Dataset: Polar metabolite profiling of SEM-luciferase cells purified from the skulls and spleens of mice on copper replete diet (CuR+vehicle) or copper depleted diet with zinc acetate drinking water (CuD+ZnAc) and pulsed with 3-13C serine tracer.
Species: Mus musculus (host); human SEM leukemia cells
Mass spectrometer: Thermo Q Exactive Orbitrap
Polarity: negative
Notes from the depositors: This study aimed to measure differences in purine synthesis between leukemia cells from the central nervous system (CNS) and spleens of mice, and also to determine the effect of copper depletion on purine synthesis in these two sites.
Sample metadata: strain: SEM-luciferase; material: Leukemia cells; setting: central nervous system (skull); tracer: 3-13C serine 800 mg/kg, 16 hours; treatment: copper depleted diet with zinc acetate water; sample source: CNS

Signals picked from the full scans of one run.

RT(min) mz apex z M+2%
16.48 127.004 1.2e6 - -
16.48 89.025 9.8e5 - -
16.48 112.988 4.8e5 - -
16.48 313.932 2.2e5 - -
16.48 208.935 1.8e5 - -
16.50 135.030 4.1e6 - -
16.50 101.025 2.7e6 - -
16.50 96.970 1.6e6 - -
16.50 80.965 1.5e6 - -
16.50 123.999 1.5e6 - -
16.50 254.016 4.6e5 - -
16.52 258.922 1.7e5 - -
16.56 197.978 1.5e5 - -
16.65 125.900 2.0e5 - -
16.71 129.020 3.0e6 - -
16.71 111.009 1.6e6 - -
16.71 295.886 3.5e5 - -
16.71 297.884 2.6e5 - -
16.71 328.926 1.7e5 - -
16.81 123.999 1.5e6 - -
16.81 125.900 2.1e5 - -
16.81 401.961 1.8e5 - -
16.85 106.996 2.8e6 - -
16.87 127.004 1.1e6 - -
16.91 135.030 3.8e6 - -
16.91 129.020 3.2e6 - -
16.91 80.965 1.6e6 - -
16.93 96.970 1.5e6 - -
16.99 125.900 2.1e5 - -
17.01 132.868 2.3e5 - -
17.05 100.986 1.0e6 - -
17.07 112.988 4.5e5 - -
17.09 125.900 2.4e5 - -
17.11 135.030 4.0e6 - -
17.11 96.970 1.5e6 - -
17.13 134.048 2.0e6 - -
17.13 127.004 1.2e6 - -
17.15 106.996 2.6e6 - -
17.15 125.900 2.1e5 - -
17.17 135.030 3.8e6 - -
17.28 101.025 2.1e6 - -
17.28 127.004 1.0e6 - -
17.34 96.970 1.4e6 - -
17.40 101.025 2.2e6 - -
